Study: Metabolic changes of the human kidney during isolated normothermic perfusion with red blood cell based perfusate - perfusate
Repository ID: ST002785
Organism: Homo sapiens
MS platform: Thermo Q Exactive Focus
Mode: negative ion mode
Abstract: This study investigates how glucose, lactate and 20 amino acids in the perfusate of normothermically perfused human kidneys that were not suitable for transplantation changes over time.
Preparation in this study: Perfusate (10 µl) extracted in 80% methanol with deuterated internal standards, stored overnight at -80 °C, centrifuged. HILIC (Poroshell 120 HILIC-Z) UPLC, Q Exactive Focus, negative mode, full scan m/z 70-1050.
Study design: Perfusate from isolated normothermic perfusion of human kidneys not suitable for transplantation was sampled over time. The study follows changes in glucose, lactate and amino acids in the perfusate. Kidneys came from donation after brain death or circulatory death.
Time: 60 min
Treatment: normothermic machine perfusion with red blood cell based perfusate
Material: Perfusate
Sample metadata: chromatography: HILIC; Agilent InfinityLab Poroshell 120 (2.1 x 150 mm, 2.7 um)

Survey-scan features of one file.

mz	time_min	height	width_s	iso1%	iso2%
179.856	2.97	4.6e4	64	-	-
319.139	2.97	2.5e5	29	17	-
178.859	2.97	1.7e5	96	-	-
182.856	2.97	9.1e4	94	-	-
182.861	2.98	1.1e5	95	-	-
281.036	2.99	2.0e5	25	-	-
179.860	2.99	9.5e4	95	-	-
174.861	3.00	1.6e5	95	-	-
230.990	3.00	8.1e4	18	-	-
344.051	3.00	3.6e4	18	-	-
355.116	3.02	6.5e4	19	-	-
180.855	3.03	5.6e4	91	-	-
280.042	3.05	5.9e4	23	-	-
189.000	3.07	7.6e4	29	-	-
118.001	3.09	1.3e5	97	-	-
152.023	3.09	1.0e5	28	-	-
222.080	3.09	7.4e4	68	-	-
134.990	3.10	4.8e4	8	-	-
187.002	3.11	2.1e5	29	-	-
281.008	3.11	5.2e4	29	-	-
135.074	3.11	3.6e4	4	-	-
195.048	3.11	5.1e4	24	-	-
135.072	3.12	5.8e4	6	-	-
96.922	3.13	1.4e5	113	-	-
202.928	3.15	5.3e4	77	-	-
136.028	3.16	2.4e5	30	-	-
279.011	3.16	1.6e5	30	-	-
277.014	3.16	1.6e5	30	-	-
92.025	3.18	3.0e5	31	-	-
314.905	3.18	6.7e4	41	-	-
317.123	3.18	4.3e4	24	-	-
283.051	3.19	4.9e4	29	-	-
172.005	3.19	7.6e4	29	-	-
319.240	3.19	4.6e4	29	-	-
172.011	3.20	3.0e5	31	-	-
280.937	3.20	6.5e4	62	-	-
500.321	3.20	4.1e4	23	-	-
150.056	3.21	5.7e4	28	-	-
166.059	3.21	3.9e4	29	-	-
135.074	3.21	4.3e4	6	-	-
213.017	3.22	4.0e4	49	-	-
210.931	3.24	2.2e5	58	-	-
174.008	3.24	1.0e5	31	-	-
224.007	3.24	9.2e4	81	-	-
463.987	3.24	5.6e4	21	-	-
198.934	3.24	7.5e4	93	-	-
259.936	3.24	5.7e4	106	-	-
497.658	3.24	4.5e4	9	-	-
461.990	3.25	5.5e4	24	-	-
517.989	3.25	4.7e4	7	-	-
257.939	3.25	1.6e5	114	-	-
281.054	3.25	1.4e5	35	-	-
693.333	3.25	3.5e4	5	-	-
382.485	3.25	3.5e4	22	-	-
327.485	3.26	7.8e4	23	-	-
328.484	3.27	1.3e5	30	-	-
838.998	3.27	3.7e4	31	-	-
498.990	3.27	8.0e4	4	-	-
357.981	3.27	5.0e4	23	-	-
490.489	3.27	4.3e4	21	-	-
313.908	3.27	3.8e4	36	-	-
693.998	3.28	5.1e4	3	-	-
836.003	3.28	6.1e4	10	-	-
839.331	3.29	4.5e4	24	-	-
496.993	3.29	4.4e4	21	-	-
110.917	3.31	1.3e5	43	-	-
253.019	3.31	4.7e4	25	-	-
945.002	3.31	3.7e4	6	80	-
197.958	3.32	1.2e5	38	-	-
207.029	3.32	9.5e4	26	-	-
330.481	3.33	1.4e5	27	-	-
276.931	3.33	1.1e5	33	-	-
513.994	3.33	4.2e4	7	-	-
209.026	3.33	3.8e4	29	-	-
303.979	3.33	1.3e5	32	-	-
355.984	3.33	8.2e4	24	-	-
188.035	3.33	5.8e4	34	-	-
837.335	3.33	5.5e4	13	-	-
489.490	3.33	4.3e4	31	-	-
253.941	3.34	9.1e4	44	-	-
838.001	3.34	8.8e4	18	-	-
838.666	3.34	4.6e4	20	-	-
353.986	3.34	3.8e4	21	-	-
199.970	3.34	2.4e5	37	-	-
460.992	3.34	1.3e5	36	-	-
246.982	3.34	1.3e5	31	-	-
409.985	3.34	8.3e4	23	35	51
299.985	3.34	8.3e4	29	-	-
498.324	3.34	6.0e4	19	-	-
252.973	3.34	4.9e4	28	-	-
324.944	3.34	4.5e4	43	-	-
250.976	3.35	1.4e5	32	-	-
222.010	3.35	6.6e4	68	-	-
462.989	3.36	2.0e5	28	-	-
94.990	3.36	1.5e5	46	-	-
169.007	3.36	8.6e4	90	-	-
199.954	3.36	5.6e4	35	-	-
301.982	3.37	1.8e5	31	-	-
331.918	3.37	1.1e5	41	-	-
356.982	3.37	1.1e5	29	-	-
331.479	3.37	8.3e4	24	-	-
407.988	3.37	5.7e4	23	-	-
694.665	3.37	5.2e4	22	-	-
134.990	3.37	4.3e4	3	-	-
383.483	3.37	3.7e4	15	-	-
158.049	3.37	3.4e4	41	-	-
464.986	3.37	1.4e5	38	-	-
354.985	3.37	1.0e5	24	-	-
200.931	3.37	9.8e4	90	-	-
839.997	3.37	5.5e4	12	-	-
836.669	3.37	5.3e4	14	-	-
251.945	3.38	1.2e5	41	-	-
466.983	3.38	5.9e4	25	-	-
305.976	3.38	5.7e4	24	-	-
180.946	3.38	3.9e4	33	-	-
200.951	3.38	3.5e4	34	-	-
248.979	3.38	2.0e5	30	-	-
329.482	3.38	1.7e5	35	-	-
329.922	3.38	1.2e5	41	-	-
291.209	3.38	5.5e4	49	-	-
311.911	3.38	5.0e4	33	-	-
434.892	3.38	4.3e4	26	46	-
176.952	3.39	7.4e4	29	-	-
99.926	3.39	5.3e4	28	-	-
367.139	3.39	3.6e4	49	-	-
435.489	3.39	3.4e4	19	-	-
358.979	3.40	4.9e4	25	-	-
258.921	3.41	7.7e4	37	-	-
74.940	3.42	3.2e5	49	-	-
312.908	3.42	1.5e5	40	-	-
185.022	3.42	1.2e5	41	-	-
91.967	3.43	1.6e5	41	-	-
209.934	3.43	5.7e4	58	-	-
356.915	3.43	4.8e4	25	-	-
325.055	3.43	4.5e4	52	-	-
515.992	3.43	5.3e4	21	-	-
178.949	3.44	8.0e4	39	-	-
278.937	3.44	5.3e4	33	-	-
695.996	3.44	3.6e4	23	-	-
332.478	3.45	4.2e4	14	-	-
127.943	3.46	2.2e5	42	-	-
695.330	3.46	4.4e4	5	-	-
499.656	3.46	5.8e4	14	-	-
458.994	3.47	4.6e4	25	-	-
333.915	3.48	3.4e4	46	-	-
234.931	3.49	5.7e4	34	-	-
96.987	3.49	4.4e4	6	-	-
254.938	3.49	2.0e5	42	-	-
837.002	3.51	4.8e4	14	-	-
332.915	3.52	1.8e5	41	-	-
239.912	3.52	5.8e4	54	-	-
226.004	3.52	4.7e4	72	-	-
202.960	3.52	4.2e4	59	-	-
267.124	3.53	3.9e4	20	-	-
156.944	3.55	5.7e4	51	-	-
165.837	3.55	2.2e5	95	-	-
116.004	3.55	2.0e5	96	-	-
187.019	3.55	4.2e4	41	-	-
193.035	3.55	3.9e4	24	-	-
168.832	3.56	9.7e4	96	-	-
180.052	3.56	7.3e4	33	-	-
225.024	3.56	4.6e4	18	-	-
163.840	3.57	2.2e5	95	-	-
167.834	3.58	7.9e4	47	-	-
110.899	3.58	5.6e4	121	-	-
259.022	3.58	5.5e4	61	-	-
186.002	3.60	1.6e5	16	-	-
237.008	3.60	1.3e5	16	-	-
166.835	3.61	2.7e5	93	-	-
232.801	3.61	4.9e4	5	-	-
303.050	3.62	8.1e4	24	-	-
149.025	3.62	7.1e4	32	-	-
327.072	3.62	6.8e4	32	-	-
221.970	3.62	6.2e4	56	-	-
222.968	3.63	2.3e5	66	-	-
184.005	3.63	2.3e5	17	-	-
215.042	3.63	2.3e5	28	-	-
239.005	3.63	1.3e5	18	-	-
386.153	3.63	1.2e5	40	19	-
251.019	3.63	1.1e5	29	-	-
292.008	3.63	3.6e4	15	-	-
162.023	3.63	3.5e4	30	-	-
241.002	3.64	5.5e4	15	-	-
209.999	3.64	4.5e4	21	-	-
283.044	3.64	3.6e4	20	-	-
253.015	3.64	3.5e4	17	-	-
149.031	3.64	2.8e5	31	-	-
241.119	3.64	9.5e4	39	-	-
183.016	3.64	9.1e4	32	-	-
140.010	3.65	1.0e5	28	-	-
176.961	3.66	2.1e5	24	-	-
232.801	3.66	5.6e4	4	-	-
142.925	3.66	4.6e4	31	-	-
119.985	3.66	4.1e4	48	-	-
169.045	3.66	3.9e4	30	-	-
277.059	3.67	1.3e5	60	-	-
183.934	3.67	3.4e4	19	-	-
236.092	3.67	9.0e4	14	-	-
237.916	3.67	8.7e4	56	-	-
193.122	3.67	4.6e4	35	-	-
279.056	3.67	4.4e4	42	-	-
288.922	3.68	1.6e5	34	-	-
173.968	3.68	1.4e5	22	-	-
383.134	3.68	8.4e4	20	34	-
268.801	3.68	6.4e4	28	-	-
439.969	3.68	6.0e4	39	-	-
290.919	3.68	5.6e4	22	-	-
265.039	3.68	4.5e4	22	-	-
286.925	3.69	1.6e5	38	-	-
243.135	3.69	5.4e4	37	-	-
97.965	3.69	4.0e4	16	-	-
204.942	3.69	3.5e4	32	-	-
238.912	3.70	3.1e5	66	-	-
267.036	3.70	4.5e4	22	-	-
161.935	3.70	1.8e5	34	-	-
154.881	3.70	5.6e4	44	-	-
201.983	3.70	4.9e4	24	-	-
134.937	3.70	3.8e4	15	-	-
258.837	3.70	3.7e4	70	-	-
160.043	3.71	1.6e5	17	-	-
150.886	3.71	1.5e5	48	-	-
167.048	3.71	1.0e5	30	-	-
152.883	3.72	1.6e5	47	-	-
380.013	3.72	1.6e5	45	-	-
87.045	3.72	2.7e5	33	-	-
297.063	3.72	7.6e4	28	-	-
202.108	3.72	7.5e4	20	-	-
270.798	3.72	4.3e4	32	-	-
189.113	3.74	5.9e4	29	-	-
238.801	3.76	5.3e4	26	-	-
162.934	3.76	4.0e4	31	-	-
132.075	3.77	3.0e5	19	-	-
210.842	3.77	6.7e4	37	-	-
192.033	3.78	4.5e4	32	-	-
301.077	3.78	4.1e4	29	-	-
117.056	3.79	2.7e5	48	-	-
228.803	3.79	9.1e4	26	-	-
238.796	3.79	4.4e4	24	-	-
236.799	3.80	1.1e5	30	-	-
335.037	3.80	2.3e5	24	-	-
233.799	3.80	7.8e4	24	-	-
299.061	3.80	4.4e4	23	-	-
261.087	3.81	2.9e5	27	-	-
260.821	3.81	3.5e4	5	-	-
174.023	3.82	1.0e5	32	-	-
235.800	3.83	5.4e4	25	-	-
234.797	3.84	4.8e4	27	-	-
333.040	3.84	2.6e5	26	-	-
337.034	3.84	8.3e4	23	-	-
437.972	3.84	5.9e4	41	-	-
230.801	3.85	1.2e5	27	-	-
263.084	3.86	9.3e4	27	-	-
232.801	3.86	8.6e4	15	-	-
157.036	3.87	2.0e5	32	-	-
208.845	3.87	5.1e4	36	-	-
236.804	3.87	4.8e4	24	-	-
299.080	3.88	9.7e4	38	-	-
193.013	3.89	4.4e4	29	-	-
212.839	3.89	3.9e4	37	-	-
231.802	3.89	9.3e4	26	-	-
266.803	3.89	3.9e4	33	-	-
229.119	3.90	6.6e4	48	-	-
347.047	3.90	4.1e4	30	-	-
233.803	3.90	3.4e4	4	-	-
188.093	3.92	3.4e4	47	-	-
226.996	3.93	1.2e5	50	-	-
126.031	3.93	5.0e4	39	-	-
382.010	3.94	1.1e5	49	-	-
239.105	3.94	8.1e4	46	-	-
234.802	3.94	1.3e5	25	-	-
232.801	3.96	8.2e4	10	-	-
129.019	3.97	5.0e4	55	-	-
228.993	3.97	4.2e4	43	-	-
146.046	3.97	3.1e5	67	-	-
126.028	3.99	6.6e4	33	-	-
110.036	3.99	3.4e4	34	-	-
261.822	4.01	1.1e5	25	-	-
217.030	4.01	7.7e4	59	-	-
265.821	4.01	3.9e4	14	-	-
255.822	4.01	8.4e4	25	-	-
259.820	4.02	1.0e5	21	-	-
257.820	4.02	1.0e5	21	-	-
172.072	4.02	8.9e4	29	-	-
400.073	4.02	6.0e4	44	-	-
157.027	4.02	3.9e4	35	-	-
215.032	4.03	2.2e5	65	-	-
260.819	4.03	5.5e4	20	-	-
262.819	4.03	4.2e4	19	-	-
177.022	4.04	5.3e4	40	-	-
113.048	4.05	1.3e5	29	-	-
258.821	4.05	9.1e4	25	-	-
263.817	4.05	7.5e4	20	-	-
181.071	4.05	7.5e4	39	-	-
112.020	4.05	3.6e4	23	-	-
179.054	4.06	1.6e5	37	-	-
263.823	4.06	4.3e4	12	-	-
134.852	4.06	4.3e4	43	-	-
179.902	4.06	4.0e4	57	-	-
260.821	4.06	5.0e4	4	-	-
211.977	4.08	8.7e4	33	-	-
214.027	4.08	1.5e5	38	-	-
197.068	4.08	4.5e4	23	-	-
161.001	4.08	4.3e4	30	-	-
153.868	4.09	7.5e4	36	-	-
216.024	4.09	5.5e4	32	-	-
121.944	4.09	1.4e5	73	-	-
282.085	4.13	6.5e4	30	-	-
427.114	4.13	4.3e4	25	-	-
201.035	4.13	1.2e5	37	-	-
134.936	4.13	4.4e4	36	-	-
175.097	4.14	4.3e4	94	-	-
124.984	4.15	4.3e4	52	-	-
168.030	4.16	7.3e4	37	-	-
407.032	4.16	5.0e4	70	-	-
214.021	4.19	7.0e4	49	-	-
174.887	4.21	4.6e4	60	-	-
155.865	4.26	5.7e4	44	-	-
105.019	4.26	4.4e4	5	-	-
330.918	4.29	1.2e5	37	-	-
177.905	4.29	6.1e4	55	-	-
157.976	4.30	4.4e4	71	-	-
332.915	4.32	6.0e4	26	-	-
241.046	4.32	4.5e4	27	-	-
331.918	4.32	3.4e4	26	-	-
193.854	4.33	4.2e4	75	-	-
151.040	4.34	3.5e4	88	-	-
226.057	4.36	5.7e4	45	-	-
192.911	4.40	5.5e4	61	-	-
243.062	4.40	1.0e5	60	-	-
127.001	4.41	1.0e5	25	-	-
81.046	4.42	6.0e4	84	-	-
192.077	4.44	4.3e4	121	-	-
239.092	4.46	4.1e4	70	-	-
146.028	4.48	1.9e5	46	-	-
85.999	4.48	1.0e5	109	-	-
189.861	4.49	1.0e5	96	-	-
187.051	4.53	3.4e4	11	-	-
99.006	4.55	4.0e4	41	-	-
267.073	4.56	3.2e5	55	-	-
201.906	4.58	4.3e4	56	-	-
94.980	4.61	2.3e5	58	-	-
127.001	4.61	1.2e5	38	-	-
396.123	4.65	6.4e4	84	-	-
137.072	4.66	5.0e4	99	-	-
214.047	4.67	4.6e4	47	-	-
223.082	4.69	2.4e5	48	-	-
163.061	4.69	4.6e4	38	-	-
140.986	4.70	5.9e4	56	-	-
89.002	4.73	4.2e4	4	-	-
181.050	4.74	5.5e4	44	-	-
332.083	4.77	4.6e4	55	-	-
105.019	4.79	4.0e4	39	-	-
101.024	4.79	2.3e5	52	-	-
210.088	4.81	1.4e5	238	-	-
189.040	4.81	7.0e4	88	-	-
89.046	4.83	7.1e4	5	-	-
323.058	4.83	3.5e4	24	-	-
137.024	4.86	7.7e4	34	-	-
191.858	4.89	7.7e4	81	-	-
172.958	4.89	3.9e4	46	-	-
89.002	4.91	1.0e5	4	-	-
147.066	4.92	1.5e5	74	-	-
134.080	4.94	3.8e4	85	-	-
123.056	4.94	2.3e5	278	-	-
115.040	4.94	1.5e5	62	-	-
218.876	4.94	6.3e4	57	-	-
349.074	4.97	1.7e5	205	-	-
89.047	4.98	1.3e5	5	-	-
268.076	4.99	3.8e4	50	-	-
216.853	5.03	1.5e5	147	-	-
92.034	5.04	4.0e4	3	-	-
89.001	5.06	1.4e5	1	-	-
89.046	5.07	1.9e5	6	-	-
105.019	5.08	3.6e4	4	-	-
92.034	5.08	4.9e4	3	-	-
89.042	5.10	3.7e4	6	-	-
89.002	5.11	1.8e5	2	-	-
224.104	5.12	3.4e4	61	-	-
89.045	5.12	8.0e4	1	-	-
147.004	5.13	3.9e4	69	-	-
89.002	5.14	2.3e5	6	-	-
92.034	5.14	4.0e4	2	-	-
89.042	5.15	4.8e4	5	-	-
216.880	5.15	1.2e5	77	-	-
143.035	5.15	7.0e4	32	-	-
175.098	5.16	3.8e4	12	-	-
89.046	5.17	2.3e5	1	-	-
175.124	5.18	7.3e4	258	-	-
89.047	5.18	1.5e5	3	-	-
183.934	5.19	5.5e4	123	-	-
89.047	5.19	2.6e5	1	-	-
171.085	5.19	3.5e4	22	-	-
89.042	5.20	5.7e4	3	-	-
92.034	5.21	4.1e4	4	-	-
89.002	5.22	2.4e5	2	-	-
92.034	5.23	5.0e4	2	-	-
89.047	5.26	2.8e5	2	-	-
160.954	5.26	8.4e4	271	-	-
249.078	5.26	4.9e4	4	-	-
163.008	5.26	4.9e4	65	-	-
